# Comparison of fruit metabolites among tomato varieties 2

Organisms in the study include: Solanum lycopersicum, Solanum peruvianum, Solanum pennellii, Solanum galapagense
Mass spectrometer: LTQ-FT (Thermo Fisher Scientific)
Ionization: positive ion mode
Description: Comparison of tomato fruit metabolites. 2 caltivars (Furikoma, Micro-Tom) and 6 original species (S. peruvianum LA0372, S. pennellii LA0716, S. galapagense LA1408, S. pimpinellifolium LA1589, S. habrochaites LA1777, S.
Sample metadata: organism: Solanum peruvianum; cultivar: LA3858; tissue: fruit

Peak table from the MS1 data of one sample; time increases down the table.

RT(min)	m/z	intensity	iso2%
1.47	1102.695	2.9e4	-
1.47	1125.695	1.2e4	-
1.47	1361.265	1.2e4	-
1.47	539.610	1.0e4	-
1.53	380.034	1.7e4	-
1.56	810.344	7.4e3	-
1.56	553.253	7.4e3	-
1.56	359.740	7.1e3	-
1.56	1119.741	6.1e3	-
1.56	265.950	5.8e3	-
1.56	547.940	5.5e3	-
1.64	179.874	6.7e3	-
1.69	810.377	3.1e4	-
1.69	821.411	9.2e3	-
1.69	215.848	9.2e3	-
1.75	612.294	8.5e3	-
1.78	265.954	5.5e4	-
1.81	415.450	1.3e4	-
1.83	1101.696	6.4e4	-
1.83	236.184	3.3e4	-
1.83	377.042	1.0e4	-
1.92	378.030	6.2e3	-
1.92	571.329	5.3e3	-
1.92	310.007	4.4e3	-
1.94	267.948	5.1e3	-
1.97	376.039	5.6e4	-
1.97	265.954	5.4e4	-
1.97	308.004	2.3e4	-
1.97	415.450	1.1e4	-
1.97	310.998	7.6e3	-
1.97	309.000	5.2e3	-
1.97	818.897	4.9e3	-
2.00	625.275	7.2e3	-
2.06	1140.664	1.2e4	-
2.12	215.849	7.8e3	-
2.18	265.954	7.0e4	-
2.18	267.951	6.6e4	-
2.18	378.036	6.5e4	-
2.18	236.184	4.0e4	-
2.18	540.614	3.4e4	-
2.18	269.948	1.9e4	-
2.18	415.199	1.6e4	-
2.18	553.933	1.3e4	-
2.18	269.808	1.2e4	-
2.18	611.278	1.2e4	-
2.18	1119.735	1.2e4	-
2.18	609.242	1.1e4	-
2.18	811.438	1.1e4	-
2.18	309.000	9.5e3	-
2.18	1080.562	7.9e3	-
2.18	359.744	7.9e3	-
2.18	1219.580	7.1e3	-
2.18	553.587	5.8e3	-
2.18	810.464	5.8e3	-
2.18	818.396	5.6e3	-
2.18	540.604	5.0e3	-
2.18	235.186	3.9e3	-
2.20	269.813	9.7e3	-
2.23	378.031	7.8e3	-
2.23	610.312	3.5e3	-
2.26	1217.510	4.8e3	-
2.32	810.948	1.0e4	-
2.41	539.618	1.1e4	-
2.41	1125.694	8.3e3	-
2.41	821.413	5.9e3	-
2.44	215.849	6.9e3	-
2.50	609.292	4.4e4	-
2.53	380.033	1.7e4	-
2.53	553.936	1.0e4	-
2.53	308.005	1.0e4	-
2.53	810.968	5.1e3	-
2.59	1115.567	1.2e4	-
2.59	1118.744	9.7e3	-
2.62	265.954	6.8e4	-
2.62	267.951	6.7e4	-
2.62	540.613	4.7e4	-
2.62	810.434	2.8e4	-
2.62	834.415	2.6e4	-
2.62	415.200	2.4e4	-
2.62	570.328	2.2e4	-
2.62	1361.273	1.4e4	-
2.62	378.031	1.0e4	-
2.62	307.990	7.5e3	-
2.62	570.314	7.3e3	-
2.62	1361.794	7.0e3	-
2.62	810.844	6.7e3	-
2.62	1218.511	4.1e3	-
2.65	819.918	9.2e3	-
2.68	1125.703	8.1e3	-
2.68	818.895	3.5e3	-
2.82	553.265	3.8e4	-
2.85	810.379	3.6e4	-
2.85	1217.552	2.5e4	-
2.85	380.031	1.3e4	-
2.85	811.438	8.3e3	-
2.85	269.809	8.3e3	-
2.85	1123.640	5.8e3	-
2.88	311.990	1.2e4	-
2.88	376.034	7.6e3	-
2.91	1103.720	1.0e4	-
2.94	269.948	2.0e4	-
2.94	359.741	8.0e3	-
2.94	215.848	7.0e3	-
2.97	810.434	2.9e4	-
2.97	625.279	9.3e3	-
2.97	1219.573	7.6e3	-
3.00	265.954	5.1e4	-
3.00	235.179	2.3e4	-
3.00	380.034	1.7e4	-
3.00	539.620	1.4e4	-
3.00	377.042	8.2e3	-
3.03	810.464	7.3e3	-
3.03	269.813	7.1e3	-
3.14	313.993	1.2e4	-
3.14	541.283	6.7e3	-
3.17	811.381	1.1e4	-
3.20	312.999	1.8e4	-
3.20	1361.268	1.2e4	-
3.20	179.874	7.3e3	-
3.20	309.000	4.7e3	-
3.23	553.934	1.1e4	-
3.29	265.954	7.5e4	-
3.29	236.184	4.2e4	-
3.29	359.748	1.2e4	-
3.29	1495.779	1.1e4	-
3.29	359.743	9.4e3	-
3.29	1101.626	7.5e3	-
3.29	1360.762	7.4e3	-
3.29	310.007	4.4e3	-
3.34	269.948	1.5e4	-
3.34	380.033	1.3e4	-
3.40	810.376	1.2e4	-
3.43	609.316	4.6e3	-
3.49	312.999	1.4e4	-
3.49	266.958	5.6e3	-
3.49	810.967	4.9e3	-
3.55	810.847	5.0e3	-
3.58	812.404	4.6e3	-
3.61	236.184	3.5e4	-
3.61	553.261	2.8e4	-
3.61	269.948	1.3e4	-
3.61	539.613	1.2e4	-
3.61	1080.558	7.4e3	-
3.61	310.998	5.2e3	-
3.61	553.252	4.8e3	-
3.61	310.007	3.6e3	-
3.64	1114.559	1.1e4	-
3.70	811.384	1.3e4	-
3.70	843.459	8.6e3	-
3.70	609.241	7.0e3	-
3.70	818.397	3.5e3	-
3.79	570.330	1.8e4	-
3.81	269.811	1.0e4	-
3.81	377.043	8.6e3	-
3.81	811.439	7.9e3	-
3.87	310.007	4.8e3	-
3.96	553.597	2.9e4	-
3.96	1361.268	1.2e4	-
3.96	1119.735	1.0e4	-
3.96	539.610	1.0e4	-
3.96	1125.694	7.7e3	-
3.99	810.434	4.5e4	-
3.99	269.948	1.9e4	-
3.99	539.623	1.4e4	-
3.99	810.950	1.1e4	-
3.99	359.752	9.7e3	-
3.99	819.919	9.1e3	-
3.99	810.345	9.0e3	-
3.99	308.978	3.8e3	-
4.02	265.954	7.8e4	-
4.02	267.951	7.5e4	-
4.02	812.426	6.0e4	-
4.02	553.265	4.8e4	-
4.02	540.614	3.6e4	-
4.02	570.828	2.9e4	-
4.02	819.420	2.9e4	-
4.02	611.278	1.5e4	-
4.02	830.396	1.2e4	-
4.02	269.812	1.0e4	-
4.02	1361.780	9.6e3	-
4.02	553.253	7.3e3	-
4.02	641.275	6.5e3	-
4.08	810.847	6.2e3	-
4.11	415.449	1.3e4	-
4.11	1219.570	8.2e3	-
4.16	610.295	1.7e4	-
4.16	312.999	1.5e4	-
4.16	1361.283	8.5e3	-
4.16	377.042	8.3e3	-
4.16	415.700	7.2e3	-
4.19	610.244	4.5e3	-
4.25	1361.264	1.4e4	-
4.25	379.040	1.0e4	-
4.28	267.952	4.1e4	-
4.28	1361.789	7.2e3	-
4.31	818.391	6.9e3	-
4.37	571.330	6.7e3	-
4.39	415.199	1.4e4	-
4.39	1080.896	6.6e3	-
4.39	307.991	4.7e3	-
